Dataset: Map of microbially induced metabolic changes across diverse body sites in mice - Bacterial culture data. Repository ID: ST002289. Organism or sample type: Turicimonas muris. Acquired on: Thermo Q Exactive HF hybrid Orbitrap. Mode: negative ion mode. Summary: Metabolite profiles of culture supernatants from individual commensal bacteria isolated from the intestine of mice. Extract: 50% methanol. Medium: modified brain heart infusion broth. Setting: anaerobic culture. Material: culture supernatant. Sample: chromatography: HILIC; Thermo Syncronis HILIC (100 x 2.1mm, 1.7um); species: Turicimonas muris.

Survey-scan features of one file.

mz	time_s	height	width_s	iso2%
530.236	310	1.4e4	4	-
290.102	310	1.2e4	7	-
138.859	310	1.1e4	22	-
110.933	310	9.2e3	50	-
186.040	310	9.1e3	8	-
594.184	310	8.4e3	5	-
132.030	311	4.9e4	23	-
136.861	311	2.1e4	24	-
89.008	311	1.9e4	10	-
104.928	311	1.7e4	14	-
89.040	311	1.6e4	18	-
495.257	311	1.1e4	5	-
351.092	311	1.1e4	6	-
99.045	311	1.0e4	7	-
277.972	311	9.4e3	15	-
257.113	312	7.0e4	4	-
200.055	312	4.2e4	5	-
293.048	312	3.4e4	11	-
176.056	312	2.4e4	7	-
207.050	312	1.7e4	6	-
290.033	312	1.6e4	5	-
284.124	312	1.6e4	7	-
370.079	312	1.4e4	5	-
346.967	312	8.8e3	12	-
73.029	312	8.2e3	9	-
294.097	312	8.1e3	4	-
162.934	312	7.7e3	7	-
136.862	312	7.2e4	25	-
158.938	312	3.8e4	9	-
519.156	312	3.6e4	3	-
344.090	312	3.2e4	5	-
185.027	312	2.6e4	7	-
114.948	312	2.5e4	9	-
360.999	312	1.9e4	4	-
358.999	312	1.8e4	4	-
260.074	312	1.8e4	4	-
405.004	312	1.7e4	5	-
343.035	312	1.5e4	5	-
412.029	312	1.4e4	6	-
243.134	312	1.2e4	10	-
196.946	312	1.1e4	12	-
387.970	312	1.0e4	9	-
129.019	312	9.7e3	38	-
362.995	312	7.7e3	4	-
226.799	313	4.2e4	13	-
218.959	313	3.4e4	9	-
295.051	313	3.3e4	5	-
165.040	313	2.8e4	9	-
322.069	313	2.7e4	4	-
255.071	313	2.3e4	9	-
317.033	313	1.7e4	4	-
544.180	313	1.7e4	4	-
260.071	313	1.6e4	4	-
136.991	313	1.6e4	5	-
280.980	313	1.5e4	10	-
309.021	313	1.4e4	9	-
404.181	313	1.4e4	3	-
83.013	313	1.2e4	7	-
297.048	313	1.1e4	3	-
395.049	313	1.1e4	3	-
344.052	313	1.1e4	3	-
366.072	313	1.1e4	5	-
324.985	313	1.0e4	8	-
285.144	313	9.1e3	4	-
185.006	313	8.6e3	3	-
93.009	313	8.0e3	15	-
241.001	313	7.9e3	3	-
278.979	314	6.2e4	9	-
180.972	314	5.5e4	26	-
319.982	314	5.4e4	8	-
306.967	314	5.3e4	11	-
95.013	314	4.1e4	8	-
125.024	314	4.0e4	9	-
366.107	314	2.8e4	7	-
157.061	314	2.2e4	6	-
133.991	314	2.0e4	8	-
85.012	314	1.4e4	19	-
107.034	314	1.3e4	5	-
332.107	314	1.3e4	44	-
323.977	314	1.3e4	10	-
547.166	314	1.1e4	6	-
426.909	314	9.4e3	14	-
320.983	314	8.9e3	5	-
228.925	314	8.7e3	9	-
102.933	314	4.5e4	12	-
97.029	314	1.2e4	9	-
483.244	314	1.1e4	9	-
59.971	314	8.9e3	12	-
337.124	314	8.8e3	3	-
185.949	315	3.3e4	4	-
256.129	315	2.8e4	7	-
207.050	315	2.6e4	3	-
91.028	315	1.4e4	9	-
98.949	315	1.2e4	12	-
240.050	316	1.7e4	5	-
455.249	316	1.6e4	7	-
238.038	316	1.2e4	12	-
342.165	316	4.5e4	4	-
177.040	316	1.2e4	13	-
180.899	317	3.1e4	44	-
310.064	317	2.1e4	9	-
422.140	317	1.2e4	5	-
231.097	318	6.7e4	6	-
185.949	318	3.2e4	8	-
89.009	318	1.1e4	5	-
342.001	318	7.9e3	8	-
207.050	318	2.8e4	8	-
92.928	318	1.1e4	26	-
383.192	318	1.1e4	4	-
278.069	318	9.7e3	5	-
305.098	320	2.1e4	7	-
256.058	320	2.0e4	6	-
266.087	320	1.7e4	7	-
283.077	320	1.2e4	6	-
356.145	320	1.0e4	6	-
150.916	320	9.9e3	38	-
263.102	320	8.7e3	7	-
220.082	320	7.8e3	7	-
346.139	320	4.9e4	4	-
441.233	320	3.8e4	7	-
136.894	320	2.3e4	35	-
390.165	320	1.9e4	4	-
254.066	320	1.8e4	7	-
226.035	320	1.5e4	7	-
432.028	320	1.2e4	29	-
240.910	320	1.1e4	18	-
404.181	321	2.1e4	4	-
164.057	321	9.2e3	4	-
218.066	322	4.8e4	6	-
188.932	322	3.0e4	47	-
356.254	322	2.4e4	4	-
182.896	322	1.1e4	43	-
194.923	323	7.9e4	35	-
438.165	323	3.3e4	4	-
625.300	323	2.6e4	5	-
277.154	323	2.5e4	4	-
322.072	323	1.8e4	43	-
374.129	323	1.4e4	35	-
179.879	323	1.3e4	8	-
124.001	323	1.0e4	11	-
182.899	323	7.9e3	32	-
332.099	323	5.5e4	83	-
182.873	323	3.6e4	8	-
102.933	323	2.6e4	7	-
469.228	323	1.9e4	4	-
101.980	323	1.7e4	10	-
217.082	323	9.5e3	7	-
273.108	324	3.9e4	5	-
92.929	324	3.5e4	22	-
196.921	324	1.1e4	25	-
207.050	325	2.2e4	25	-
282.069	325	1.1e4	6	-
250.059	325	8.6e3	5	-
138.889	325	8.0e3	40	-
196.072	326	2.9e4	5	-
463.179	326	1.7e4	6	-
291.097	326	1.6e4	5	-
372.155	326	9.6e3	4	-
197.807	326	9.2e3	6	-
260.087	326	8.5e3	5	-
382.100	326	3.4e4	4	-
140.985	326	2.4e4	59	-
203.817	326	1.5e4	10	-
494.176	326	1.4e4	4	-
414.161	326	9.6e3	4	-
235.048	327	5.3e4	5	-
262.067	327	4.2e4	4	-
200.069	327	3.3e4	5	-
298.996	327	3.2e4	5	-
221.053	327	2.5e4	6	-
171.040	327	2.4e4	11	-
514.192	327	2.3e4	4	-
269.038	327	1.8e4	11	-
237.045	327	1.5e4	5	-
350.090	327	1.3e4	3	-
311.085	327	1.3e4	5	-
560.234	327	1.1e4	4	-
195.810	327	8.2e3	7	-
155.082	328	6.2e4	5	-
484.177	328	4.6e4	5	-
300.996	328	3.9e4	5	-
257.030	328	3.8e4	6	-
345.001	328	3.3e4	5	-
283.032	328	3.2e4	6	-
421.132	328	3.0e4	4	-
335.046	328	2.5e4	6	-
306.069	328	2.0e4	6	-
345.092	328	1.9e4	9	-
302.992	328	1.6e4	6	-
161.056	328	1.5e4	6	-
284.049	328	1.4e4	7	-
118.050	328	1.3e4	7	-
326.983	328	1.3e4	4	-
324.944	328	1.1e4	5	-
289.040	328	9.5e3	5	-
322.978	328	8.6e3	5	-
401.129	328	8.2e3	3	-
273.001	328	7.7e3	6	-
268.752	329	6.2e4	7	-
278.997	329	3.1e4	4	-
